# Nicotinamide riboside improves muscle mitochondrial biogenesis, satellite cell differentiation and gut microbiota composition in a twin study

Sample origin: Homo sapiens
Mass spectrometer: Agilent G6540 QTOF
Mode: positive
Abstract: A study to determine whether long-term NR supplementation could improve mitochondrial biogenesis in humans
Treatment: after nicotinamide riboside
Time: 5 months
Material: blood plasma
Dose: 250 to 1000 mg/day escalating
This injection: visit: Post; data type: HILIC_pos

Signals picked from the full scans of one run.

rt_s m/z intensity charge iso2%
20 422.348 6.0e2 - -
20 406.201 4.6e2 - -
20 216.195 4.4e2 - -
20 125.071 4.4e2 - -
21 213.143 7.5e2 - -
21 168.121 7.0e2 - -
21 153.102 6.0e2 - -
21 300.203 5.7e2 - -
21 206.190 4.4e2 - -
21 107.070 4.3e2 - -
21 235.132 3.8e2 - -
21 391.283 9.5e2 - -
21 170.129 6.3e2 - -
21 223.990 5.3e2 - -
21 230.174 4.6e2 - -
21 111.091 4.0e2 - -
22 429.342 4.4e2 - -
22 255.208 4.0e2 - -
22 323.286 3.8e2 - -
23 428.386 6.4e2 - -
23 200.164 5.2e2 - -
23 128.108 4.5e2 - -
23 239.150 8.2e2 - -
23 251.185 5.1e2 - -
23 184.142 5.1e2 - -
23 408.329 4.8e2 - -
23 325.202 3.8e2 - -
24 462.320 4.3e2 - -
24 224.130 4.2e2 - -
24 298.048 3.9e2 - -
24 121.088 3.9e2 - -
24 484.391 4.9e2 - -
26 501.395 1.9e3 - -
26 529.427 1.8e3 - -
26 732.530 1.5e3 - -
27 368.316 1.9e3 - -
27 256.228 1.8e3 - -
27 660.367 1.7e3 - -
27 385.348 1.5e3 - -
27 581.397 1.2e3 - -
27 453.397 2.1e3 - -
27 607.253 1.8e3 - -
27 391.348 1.7e3 - -
27 610.323 1.6e3 - -
27 611.493 1.4e3 - -
27 576.306 1.3e3 - -
28 600.319 1.7e3 - -
28 230.175 1.6e3 - -
28 59.060 1.6e3 - -
28 331.192 1.2e3 - -
29 628.502 1.7e3 - -
29 446.246 1.4e3 - -
29 293.212 1.4e3 - -
29 378.324 9.5e2 - -
29 752.374 2.2e3 - -
29 688.522 1.6e3 - -
29 442.336 1.5e3 - -
29 732.548 1.1e3 - -
29 732.379 1.1e3 - -
30 455.272 2.0e3 - -
30 638.338 1.5e3 - -
30 311.222 1.5e3 - -
30 834.428 1.1e3 - -
30 702.535 1.0e3 - -
30 591.318 2.1e3 - -
30 882.434 1.9e3 1 -
30 940.474 1.5e3 - -
30 708.345 1.5e3 - -
30 391.284 1.3e3 - -
30 810.410 1.1e3 - -
30 462.322 1.1e3 - -
31 364.340 2.3e3 - -
31 768.398 1.9e3 - -
31 530.285 1.5e3 - -
31 566.287 1.2e3 - -
31 710.360 1.1e3 - -
31 678.333 1.1e3 - -
31 565.567 7.9e2 - -
31 351.330 7.1e2 - -
32 666.336 2.3e3 1 -
32 433.330 2.1e3 - -
32 111.117 1.6e3 - -
32 840.423 1.5e3 - -
32 144.103 1.3e3 - -
32 838.408 1.3e3 - -
32 754.385 1.2e3 - -
32 1070.538 1.2e3 - -
32 766.387 1.2e3 - -
32 181.134 1.1e3 - -
32 668.344 8.9e2 - -
32 364.142 8.0e2 - -
32 156.139 6.5e2 - -
32 1013.503 6.2e2 - -
32 363.312 2.1e3 - -
32 796.397 2.1e3 1 33
32 475.218 1.8e3 - -
32 898.461 1.7e3 1 -
32 594.313 1.5e3 - -
32 884.445 1.5e3 1 -
32 559.275 1.5e3 - -
32 537.535 1.4e3 - -
32 968.474 1.3e3 1 -
32 1200.597 1.1e3 - -
32 148.112 1.1e3 - -
32 242.173 1.1e3 - -
32 487.338 1.1e3 - -
32 896.449 9.5e2 1 -
32 724.370 8.7e2 - -
32 125.090 8.4e2 - -
33 447.310 1.8e3 - -
33 1014.506 1.7e3 - -
33 257.223 1.7e3 - -
33 226.160 1.6e3 - -
33 1028.524 1.6e3 - -
33 926.459 1.5e3 1 -
33 364.308 1.5e3 - -
33 970.485 1.4e3 - -
33 630.208 1.3e3 - -
33 178.086 1.2e3 - -
33 1100.546 1.1e3 - -
33 168.103 1.1e3 - -
33 826.410 1.0e3 - -
33 1026.512 9.9e2 - -
33 954.466 9.9e2 - -
33 825.415 9.0e2 - -
33 824.407 8.0e2 - -
33 322.283 7.9e2 - -
33 585.476 7.9e2 - -
33 1142.560 7.9e2 - -
33 738.371 7.6e2 - -
33 137.114 6.6e2 - -
33 861.424 5.3e2 - -
34 212.145 2.0e3 - -
34 239.080 1.9e3 - -
34 607.295 1.9e3 - -
34 1158.586 1.6e3 - -
34 170.119 1.5e3 - -
34 924.016 1.2e3 - -
34 677.300 1.1e3 - -
34 1056.525 9.9e2 1 -
34 337.143 8.4e2 - -
34 234.222 8.2e2 - -
34 854.433 8.1e2 - -
34 133.078 6.7e2 - -
34 1272.621 5.8e2 - -
34 593.334 1.9e3 - -
34 500.270 1.3e3 - -
34 312.326 1.2e3 - -
34 243.287 1.1e3 - -
34 408.333 1.1e3 - -
34 214.254 9.9e2 - -
34 1144.565 8.0e2 - -
34 1230.609 7.7e2 - -
34 346.132 7.0e2 - -
34 984.494 6.8e2 - -
34 1086.536 6.1e2 - -
35 478.197 2.3e3 - -
35 340.226 1.2e3 - -
35 737.357 1.2e3 - -
35 1288.651 1.0e3 - -
35 242.222 7.0e2 - -
35 137.116 6.3e2 - -
35 1085.535 5.5e2 - -
35 55.054 1.8e3 - -
35 451.427 1.1e3 - -
35 532.295 1.1e3 - -
35 1116.574 1.0e3 - -
36 222.145 2.2e3 - -
36 290.103 1.7e3 - -
36 369.384 1.3e3 - -
36 162.128 1.1e3 - -
36 1418.710 7.0e2 - -
36 998.490 6.4e2 1 -
37 349.140 1.6e3 - -
37 195.147 1.1e3 - -
37 203.065 8.8e2 - -
37 155.118 7.9e2 - -
37 869.434 6.6e2 - -
37 195.185 5.4e2 - -
37 422.344 5.0e2 - -
37 182.190 2.0e3 - -
37 324.136 1.1e3 - -
37 243.134 1.1e3 - -
37 699.406 8.6e2 - -
37 216.160 8.4e2 - -
37 182.153 7.9e2 - -
37 503.320 7.7e2 - -
37 615.487 7.6e2 - -
37 243.207 7.5e2 - -
37 198.187 5.6e2 - -
38 483.411 1.5e3 - -
38 647.235 1.4e3 - -
38 1128.551 4.4e2 - -
38 200.165 1.8e3 - -
38 172.133 1.2e3 - -
38 114.055 1.1e3 - -
38 316.321 9.6e2 - -
38 369.347 9.0e2 - -
38 237.232 8.9e2 - -
38 129.102 8.6e2 - -
